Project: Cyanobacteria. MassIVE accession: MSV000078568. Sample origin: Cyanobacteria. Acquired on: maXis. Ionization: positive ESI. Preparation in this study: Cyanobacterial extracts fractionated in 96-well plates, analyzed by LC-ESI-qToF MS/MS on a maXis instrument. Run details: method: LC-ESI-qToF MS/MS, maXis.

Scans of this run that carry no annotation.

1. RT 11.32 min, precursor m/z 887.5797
(137.1294, 54%)
(337.1528, 38%)
(438.4990, 80%)
(439.5000, 44%)
(441.2945, 57%)
(469.3277, 82%)
(470.3343, 89%)
(481.1483, 38%)
(609.2793, 64%)
(631.2780, 38%)
(631.3342, 48%)
(632.3253, 42%)
(659.3585, 100%)
(660.3623, 62%)
(710.6559, 42%)
(754.6090, 38%)
(778.0291, 37%)
(824.5080, 38%)
(883.6135, 45%)
(883.6552, 39%)
(884.7051, 42%)
(885.4874, 37%)

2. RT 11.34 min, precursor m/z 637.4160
(119.0858, 9%)
(133.0837, 9%)
(154.1220, 11%)
(168.9566, 11%)
(184.8811, 9%)
(199.1450, 10%)
(274.2559, 9%)
(294.1663, 11%)
(299.1952, 10%)
(303.1945, 11%)
(362.9215, 12%)
(379.1899, 25%)
(380.1941, 23%)
(510.5602, 10%)
(531.3278, 9%)
(545.8166, 11%)
(556.5446, 10%)
(622.4297, 9%)
(634.4438, 17%)
(635.4217, 15%)
(635.4641, 27%)
(637.4100, 100%)

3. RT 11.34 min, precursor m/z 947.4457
(99.0986, 12%)
(173.1552, 10%)
(225.0634, 9%)
(300.8810, 9%)
(367.0113, 10%)
(469.3281, 41%)
(470.3288, 17%)
(503.3665, 16%)
(573.3660, 10%)
(607.6375, 10%)
(624.2633, 11%)
(649.4097, 9%)
(666.4807, 10%)
(696.4045, 10%)
(811.4622, 100%)
(812.4610, 50%)
(813.4609, 12%)
(879.4488, 11%)
(880.4420, 12%)
(945.4305, 12%)
(945.7102, 15%)
(947.4447, 40%)

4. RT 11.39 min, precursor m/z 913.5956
(200.9266, 5%)
(261.1271, 5%)
(303.1911, 5%)
(331.2879, 5%)
(353.2260, 5%)
(430.3773, 5%)
(469.3294, 10%)
(470.2923, 5%)
(531.3455, 5%)
(659.3611, 13%)
(694.3358, 5%)
(706.4652, 5%)
(747.3450, 5%)
(752.5118, 5%)
(811.4714, 8%)
(893.4060, 6%)
(909.7177, 6%)
(909.8041, 5%)
(910.1343, 5%)
(910.5921, 5%)
(911.5886, 14%)
(913.5852, 100%)

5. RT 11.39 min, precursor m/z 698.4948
(166.0534, 55%)
(231.2165, 49%)
(283.2603, 48%)
(311.2903, 100%)
(332.2340, 60%)
(348.2501, 58%)
(349.2462, 73%)
(351.2239, 57%)
(401.2267, 64%)
(428.2166, 53%)
(456.3059, 64%)
(535.4409, 48%)
(554.5267, 52%)
(632.4272, 91%)
(633.4324, 91%)
(660.2875, 52%)
(662.4372, 48%)
(671.3596, 57%)
(679.5788, 56%)
(688.4902, 61%)
(695.4865, 49%)
(696.0115, 62%)

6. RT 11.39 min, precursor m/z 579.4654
(142.9367, 8%)
(243.1822, 11%)
(246.0740, 7%)
(282.2997, 7%)
(282.3097, 7%)
(283.3125, 11%)
(320.2210, 7%)
(321.2225, 7%)
(334.2395, 9%)
(467.3147, 9%)
(497.2462, 8%)
(536.3163, 8%)
(537.5800, 11%)
(558.4633, 8%)
(575.4354, 8%)
(576.3811, 14%)
(576.4247, 16%)
(576.4655, 17%)
(577.4719, 10%)
(577.5687, 16%)
(577.8585, 9%)
(579.4589, 100%)

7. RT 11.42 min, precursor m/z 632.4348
(125.0953, 11%)
(226.9542, 9%)
(243.2938, 7%)
(295.1189, 8%)
(299.1981, 9%)
(303.1913, 8%)
(307.1580, 10%)
(379.1870, 9%)
(395.1779, 8%)
(494.5646, 8%)
(495.2021, 10%)
(566.2956, 9%)
(588.5153, 8%)
(598.8912, 8%)
(613.4867, 8%)
(615.5558, 8%)
(629.4629, 13%)
(629.5572, 7%)
(630.3652, 10%)
(630.4402, 15%)
(630.5238, 15%)
(632.4284, 100%)

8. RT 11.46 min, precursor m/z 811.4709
(270.9883, 1%)
(273.1789, 1%)
(288.9968, 1%)
(301.2106, 1%)
(329.0279, 1%)
(555.2217, 4%)
(556.2216, 2%)
(557.2169, 1%)
(583.2514, 9%)
(584.2540, 4%)
(585.2555, 1%)
(809.5352, 1%)
(809.6409, 1%)
(811.4615, 100%)

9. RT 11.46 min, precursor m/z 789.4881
(211.1990, 3%)
(212.9814, 5%)
(230.9951, 5%)
(249.0030, 7%)
(285.2421, 6%)
(307.2260, 3%)
(325.2353, 21%)
(325.2904, 4%)
(327.2352, 8%)
(342.0551, 5%)
(353.2658, 12%)
(354.2629, 6%)
(473.3581, 4%)
(474.4179, 3%)
(497.3206, 3%)
(563.4624, 63%)
(564.4658, 24%)
(565.4769, 11%)
(685.5047, 4%)
(787.5806, 14%)
(787.6587, 5%)
(789.4774, 100%)

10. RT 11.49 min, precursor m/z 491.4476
(173.0188, 14%)
(233.7960, 14%)
(242.2845, 69%)
(243.2824, 16%)
(247.0334, 16%)
(270.3133, 27%)
(345.1076, 18%)
(363.8008, 16%)
(371.8268, 13%)
(381.3236, 13%)
(434.2464, 16%)
(450.4155, 13%)
(453.3304, 12%)
(453.7882, 13%)
(454.3438, 15%)
(482.3369, 13%)
(488.3745, 24%)
(488.5856, 16%)
(488.8408, 23%)
(489.2986, 14%)
(489.4203, 62%)
(491.4453, 100%)

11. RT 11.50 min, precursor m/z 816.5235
(182.9698, 5%)
(270.9848, 7%)
(272.9880, 10%)
(302.2146, 5%)
(311.2808, 5%)
(323.0443, 8%)
(330.0325, 9%)
(353.2667, 7%)
(494.5913, 6%)
(555.2195, 13%)
(556.2285, 7%)
(557.2216, 20%)
(583.2527, 10%)
(584.2524, 21%)
(585.2541, 15%)
(586.2503, 11%)
(703.2321, 5%)
(812.4637, 100%)
(813.4648, 91%)
(813.6320, 6%)
(814.4640, 30%)
(816.5195, 9%)

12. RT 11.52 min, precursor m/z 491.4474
(149.0253, 20%)
(242.2849, 30%)
(249.2121, 15%)
(262.8601, 16%)
(270.3143, 18%)
(284.2860, 18%)
(293.1868, 16%)
(316.8073, 16%)
(317.3779, 15%)
(325.1114, 14%)
(353.9218, 24%)
(392.2555, 18%)
(421.2393, 18%)
(433.2182, 20%)
(449.2544, 17%)
(467.2928, 23%)
(487.8114, 15%)
(488.3259, 15%)
(488.3598, 23%)
(489.4258, 35%)
(489.5185, 15%)
(491.4439, 100%)

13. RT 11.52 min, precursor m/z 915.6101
(131.0843, 7%)
(146.1673, 6%)
(325.2621, 6%)
(345.2431, 8%)
(353.2519, 9%)
(406.2893, 7%)
(469.2610, 7%)
(498.9338, 6%)
(515.3311, 10%)
(539.1127, 7%)
(584.6284, 7%)
(811.4705, 16%)
(812.4516, 8%)
(895.3815, 7%)
(911.6189, 10%)
(911.7222, 7%)
(912.6241, 11%)
(912.6576, 7%)
(913.5523, 14%)
(913.5883, 10%)
(913.6854, 8%)
(915.6029, 100%)

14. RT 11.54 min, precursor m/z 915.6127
(261.2170, 4%)
(282.8926, 4%)
(288.1818, 4%)
(313.2607, 4%)
(325.1652, 3%)
(382.2684, 5%)
(452.5466, 4%)
(453.1311, 4%)
(495.5736, 4%)
(515.3196, 6%)
(516.3226, 4%)
(528.2026, 4%)
(695.5578, 4%)
(797.3839, 4%)
(811.4510, 8%)
(811.4935, 4%)
(859.6147, 4%)
(884.5045, 4%)
(912.6542, 5%)
(913.5866, 5%)
(913.6620, 5%)
(915.6025, 100%)

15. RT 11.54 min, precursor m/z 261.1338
(149.0229, 7%)
(201.1155, 7%)
(259.1187, 6%)
(259.2233, 7%)
(261.1311, 100%)

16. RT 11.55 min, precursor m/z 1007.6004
(212.9848, 10%)
(305.1764, 8%)
(347.2552, 9%)
(365.0990, 8%)
(524.3172, 8%)
(568.4146, 9%)
(581.2119, 8%)
(633.4252, 8%)
(634.5829, 8%)
(659.3638, 12%)
(660.3546, 8%)
(678.9404, 8%)
(704.2297, 8%)
(774.3808, 8%)
(811.4683, 11%)
(939.5983, 100%)
(940.6005, 58%)
(941.6030, 29%)
(961.5878, 9%)
(1003.6342, 16%)
(1004.7592, 8%)
(1007.5905, 9%)

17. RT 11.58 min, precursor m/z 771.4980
(157.1237, 27%)
(181.1037, 24%)
(209.0187, 30%)
(362.9175, 25%)
(379.1856, 25%)
(430.9146, 25%)
(433.3428, 46%)
(434.3091, 24%)
(434.3423, 24%)
(437.2839, 27%)
(465.2608, 24%)
(516.8481, 26%)
(528.3864, 30%)
(638.4401, 25%)
(646.3801, 25%)
(669.5462, 29%)
(673.5095, 53%)
(699.0065, 30%)
(741.5949, 35%)
(768.4783, 32%)
(769.5760, 100%)
(769.7311, 34%)

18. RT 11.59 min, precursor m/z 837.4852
(285.2332, 4%)
(313.1798, 4%)
(313.2608, 4%)
(340.2921, 4%)
(509.2177, 5%)
(554.3860, 4%)
(581.2396, 8%)
(582.2375, 4%)
(583.2455, 10%)
(584.2516, 5%)
(613.4709, 4%)
(615.4876, 5%)
(634.8860, 4%)
(771.4824, 6%)
(773.3784, 8%)
(789.4768, 4%)
(790.4728, 4%)
(833.6385, 5%)
(834.6306, 6%)
(835.5762, 8%)
(835.6297, 6%)
(837.4769, 100%)

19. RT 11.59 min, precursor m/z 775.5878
(95.0842, 7%)
(139.1130, 7%)
(313.2729, 11%)
(392.2675, 6%)
(395.1837, 7%)
(433.3388, 18%)
(434.3397, 17%)
(475.3137, 11%)
(494.5691, 6%)
(497.2017, 6%)
(497.3152, 15%)
(673.5100, 19%)
(732.7051, 6%)
(740.7650, 6%)
(771.4811, 16%)
(772.4891, 18%)
(772.8549, 10%)
(773.4778, 9%)
(773.5231, 7%)
(773.6225, 8%)
(773.8707, 8%)
(775.5770, 100%)

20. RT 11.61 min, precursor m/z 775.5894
(276.1404, 49%)
(338.2463, 47%)
(433.3395, 63%)
(434.3331, 95%)
(465.1826, 54%)
(475.3268, 52%)
(493.2418, 55%)
(494.5732, 61%)
(495.5784, 45%)
(497.3084, 76%)
(497.3567, 49%)
(530.8449, 46%)
(580.4778, 46%)
(637.4117, 100%)
(673.5107, 52%)
(674.5250, 67%)
(717.5325, 46%)
(738.5073, 48%)
(771.4891, 57%)
(772.4919, 52%)
(773.3774, 58%)
(773.4749, 77%)

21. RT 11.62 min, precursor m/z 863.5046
(164.9241, 8%)
(226.1210, 10%)
(229.0033, 8%)
(270.9898, 16%)
(281.1770, 11%)
(291.1999, 11%)
(309.2122, 9%)
(325.2117, 8%)
(374.9763, 8%)
(435.2502, 9%)
(476.0454, 9%)
(484.3448, 11%)
(581.4564, 10%)
(583.2515, 26%)
(584.2565, 18%)
(638.4338, 14%)
(858.6343, 9%)
(859.5377, 14%)
(860.5455, 15%)
(861.5502, 16%)
(861.6898, 10%)
(863.4931, 100%)

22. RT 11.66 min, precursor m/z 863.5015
(284.2963, 4%)
(329.0297, 4%)
(486.3711, 5%)
(561.3056, 5%)
(583.2505, 13%)
(584.2554, 6%)
(607.2562, 8%)
(608.2444, 4%)
(758.3595, 7%)
(795.5181, 4%)
(840.4323, 4%)
(859.5421, 8%)
(859.7086, 4%)
(860.5475, 10%)
(860.6706, 5%)
(860.7105, 8%)
(861.4709, 6%)
(861.5754, 5%)
(861.5969, 8%)
(861.6622, 5%)
(861.7300, 6%)
(863.4932, 100%)

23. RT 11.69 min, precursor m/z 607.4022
(177.1159, 9%)
(268.3119, 12%)
(282.3231, 14%)
(284.8597, 12%)
(291.2132, 9%)
(310.1576, 9%)
(354.9705, 10%)
(369.8943, 12%)
(379.1871, 14%)
(520.5829, 10%)
(535.2971, 10%)
(559.4340, 9%)
(565.5210, 9%)
(603.4041, 9%)
(603.4558, 9%)
(604.4127, 13%)
(604.4544, 18%)
(605.2764, 13%)
(605.4266, 20%)
(605.5021, 13%)
(605.5574, 17%)
(607.3948, 100%)

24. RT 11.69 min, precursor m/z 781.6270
(195.0065, 52%)
(239.9707, 69%)
(304.1685, 51%)
(313.2771, 60%)
(319.2168, 52%)
(377.1719, 74%)
(392.8859, 51%)
(416.1198, 69%)
(450.3639, 57%)
(460.3271, 51%)
(497.2896, 51%)
(510.0234, 55%)
(523.4884, 65%)
(562.4602, 60%)
(615.2783, 52%)
(644.4293, 94%)
(646.4258, 65%)
(661.4168, 70%)
(699.5780, 52%)
(778.4780, 57%)
(779.5435, 100%)
(779.6192, 59%)

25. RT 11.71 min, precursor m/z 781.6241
(169.1085, 3%)
(285.2426, 6%)
(289.2768, 3%)
(314.2752, 4%)
(443.7944, 3%)
(501.3137, 3%)
(539.2776, 3%)
(541.4984, 3%)
(561.3461, 3%)
(646.4503, 4%)
(647.4473, 4%)
(715.4092, 3%)
(762.2258, 3%)
(777.5616, 4%)
(778.0272, 3%)
(778.5645, 3%)
(778.5812, 3%)
(779.5009, 9%)
(779.5585, 7%)
(779.5929, 5%)
(779.6317, 7%)
(781.6128, 100%)

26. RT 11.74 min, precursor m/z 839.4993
(159.9600, 6%)
(265.9568, 6%)
(270.9860, 13%)
(299.1955, 6%)
(314.2862, 8%)
(322.8899, 7%)
(341.0446, 7%)
(427.3595, 6%)
(444.1347, 6%)
(565.2628, 7%)
(583.2534, 36%)
(584.2545, 10%)
(585.3642, 6%)
(596.4090, 6%)
(615.4847, 14%)
(616.5046, 6%)
(637.3933, 6%)
(776.5337, 7%)
(837.0402, 6%)
(837.4775, 50%)
(837.6127, 8%)
(839.4905, 100%)

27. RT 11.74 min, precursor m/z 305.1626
(238.9029, 32%)
(263.1631, 43%)
(303.1243, 40%)
(303.1467, 100%)
(303.1767, 35%)
(303.2044, 38%)

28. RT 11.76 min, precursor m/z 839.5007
(81.9987, 5%)
(173.0806, 4%)
(175.1221, 4%)
(198.9679, 4%)
(226.9517, 7%)
(270.9846, 6%)
(581.2371, 7%)
(581.3085, 5%)
(583.2516, 41%)
(584.2592, 16%)
(585.2623, 5%)
(615.4895, 10%)
(634.4404, 5%)
(635.4446, 4%)
(698.9902, 4%)
(704.4707, 5%)
(771.4766, 5%)
(773.4957, 6%)
(837.4722, 52%)
(837.5531, 8%)
(837.6637, 6%)
(839.4904, 100%)

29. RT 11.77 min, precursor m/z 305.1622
(172.1038, 53%)
(197.1389, 51%)
(247.1273, 49%)
(249.1777, 56%)
(258.1863, 55%)
(260.8925, 51%)
(303.1046, 100%)
(303.1566, 52%)

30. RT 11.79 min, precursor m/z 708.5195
(233.0542, 6%)
(439.2036, 27%)
(440.2175, 16%)
(495.2666, 100%)
(496.2689, 49%)
(497.2668, 12%)
(498.2745, 6%)
(551.3268, 47%)
(552.3334, 13%)
(553.3483, 8%)
(607.3838, 10%)
(627.5563, 9%)
(644.4200, 9%)
(663.4522, 78%)
(664.4592, 24%)
(665.4658, 18%)
(674.9694, 6%)
(705.4088, 7%)
(705.5186, 8%)
(705.5335, 7%)
(706.4094, 7%)
(708.5126, 72%)
